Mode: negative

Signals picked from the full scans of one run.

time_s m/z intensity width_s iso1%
954 117.926 8.9e1 54 -
955 200.857 1.4e2 30 -
956 113.926 5.2e1 46 -
958 468.319 4.4e1 8 -
962 199.851 1.2e2 72 -
966 113.927 6.1e1 36 -
967 117.927 7.5e1 4 -
968 101.932 5.4e1 98 -
971 481.326 4.8e1 8 -
972 234.820 4.3e1 24 -
976 683.503 2.7e2 9 49
977 201.856 5.3e1 26 -
977 234.824 4.9e1 6 -
977 685.516 4.8e1 8 32
979 741.427 5.2e1 4 -
980 136.891 4.4e1 10 -
982 200.857 1.5e2 79 -
982 691.544 4.7e1 5 -
983 572.430 2.6e2 15 40
986 423.328 7.1e1 3 41
986 234.819 4.8e1 12 -
987 495.312 1.7e2 4 37
990 573.429 4.3e1 6 -
993 523.343 5.8e1 5 -
994 199.851 7.8e1 14 -
995 451.317 1.0e3 4 33
997 467.341 7.5e1 4 -
1007 691.533 6.6e1 22 -
1010 144.924 5.0e1 21 -
1012 683.503 4.9e1 11 42
1012 691.538 6.5e1 12 -
1014 465.333 5.4e1 8 -
1014 437.340 4.0e2 4 36
1019 791.484 1.7e2 4 -
1019 792.500 6.7e1 2 -
1020 692.538 4.4e1 8 -
1022 495.343 9.8e1 5 -
1022 117.924 6.7e1 41 -
1022 496.357 5.1e1 3 -
1022 115.915 4.7e2 177 -
1022 113.926 6.4e1 58 -
1023 466.337 7.7e2 3 20
1024 199.851 1.0e2 28 -
1024 234.820 6.1e1 10 -
1024 218.824 5.1e1 6 -
1024 697.513 7.7e1 4 -
1025 479.317 2.7e2 3 37
1025 699.502 6.9e1 5 -
1027 234.817 4.3e1 4 -
1028 218.829 4.5e1 4 -
1029 481.332 2.9e2 7 35
1032 451.354 5.5e2 3 35
1033 691.532 7.1e1 35 -
1035 234.822 5.8e1 23 -
1035 669.523 2.8e2 6 48
1035 100.931 2.5e2 170 -
1035 479.351 1.5e2 3 -
1041 200.860 1.0e2 4 -
1041 199.850 8.4e1 7 -
1041 144.926 4.6e1 4 -
1042 683.493 4.3e1 10 -
1043 698.518 5.3e1 6 -
1043 699.498 4.7e1 14 -
1044 451.331 6.8e1 6 -
1045 112.985 1.4e2 97 -
1046 669.511 4.5e1 2 -
1047 199.853 7.2e1 10 -
1049 144.923 6.0e1 48 -
1051 134.893 2.2e2 41 -
1051 136.892 9.3e1 40 -
1051 466.361 4.5e1 5 -
1052 695.539 4.5e1 10 -
1054 669.495 1.6e2 7 -
1056 123.903 8.2e1 7 -
1056 125.901 6.6e1 7 -
1056 214.834 6.2e1 6 -
1057 134.865 6.0e1 9 -
1057 465.337 7.8e1 5 -
1058 405.267 1.8e2 51 -
1059 529.422 4.9e1 4 -
1059 132.869 6.1e1 10 -
1062 697.483 3.5e2 5 54
1062 719.465 6.0e1 5 -
1064 465.341 6.0e1 5 -
1065 199.852 5.8e1 10 -
1068 200.857 6.4e1 8 -
1068 117.924 5.5e1 13 -
1069 102.911 4.3e2 2 -
1069 114.939 2.4e2 2 -
1069 568.677 1.4e2 3 -
1069 157.931 1.2e2 2 -
1070 180.861 5.3e2 2 -
1070 178.865 4.2e2 2 -
1070 136.871 3.5e2 2 -
1070 182.860 3.4e2 3 -
1070 134.874 3.3e2 2 -
1070 138.870 2.6e2 3 -
1070 732.618 1.1e2 3 -
1070 679.593 8.7e1 4 -
1070 146.941 8.3e1 3 -
1070 837.534 6.6e1 2 -
1070 170.834 5.2e2 3 -
1070 172.831 4.8e2 2 -
1070 168.837 3.4e2 3 -
1070 174.829 2.1e2 3 -
1070 421.788 7.5e1 3 -
1070 184.861 7.4e1 4 -
1071 102.948 1.3e2 2 -
1071 190.929 1.2e2 3 -
1071 115.921 5.6e1 3 -
1072 125.873 1.8e2 6 -
1072 116.928 1.0e2 7 -
1072 163.846 5.6e1 8 -
1073 201.803 2.6e2 2 -
1073 269.740 1.3e2 2 -
1073 158.847 1.2e2 2 -
1073 198.813 7.2e1 2 -
1073 160.838 7.0e2 4 -
1073 243.801 5.4e1 6 -
1074 126.882 1.0e2 7 -
1074 141.870 1.0e2 4 -
1074 143.868 6.0e1 4 -
1074 127.872 1.3e2 6 -
1075 128.879 7.9e1 7 -
1075 207.836 6.3e1 5 -
1076 297.828 7.8e1 6 -
1076 560.683 5.7e1 7 -
1076 253.838 5.4e1 5 -
1076 136.910 9.4e1 7 -
1077 180.898 8.8e1 3 -
1077 414.755 4.6e1 7 -
1078 263.868 1.1e2 3 -
1079 570.713 8.8e1 8 -
1079 180.901 7.6e1 6 -
1079 379.786 4.3e1 5 -
1080 190.928 1.5e2 15 7
1080 263.866 1.4e2 14 -
1080 173.870 9.5e1 13 -
1080 217.863 9.0e1 16 -
1080 570.706 9.0e1 14 -
1080 352.855 6.8e1 5 -
1080 146.938 1.3e2 18 -
1080 218.868 7.4e1 14 -
1080 136.907 5.9e1 8 -
1080 716.631 5.3e1 8 -
1081 469.779 6.3e1 13 -
1081 145.930 5.1e1 17 -
1081 408.785 4.6e1 5 -
1081 102.948 1.6e2 17 -
1081 307.857 1.3e2 13 -
1081 615.707 5.0e1 6 -
1081 334.792 5.0e1 13 -
1082 262.860 1.1e2 16 -
1082 217.859 8.6e1 5 -
1082 453.784 7.4e1 10 -
1089 352.854 4.6e1 6 -
1089 218.870 4.5e1 8 -
1089 263.869 9.2e1 6 -
1090 173.871 6.9e1 19 -
1094 217.860 5.4e1 4 -
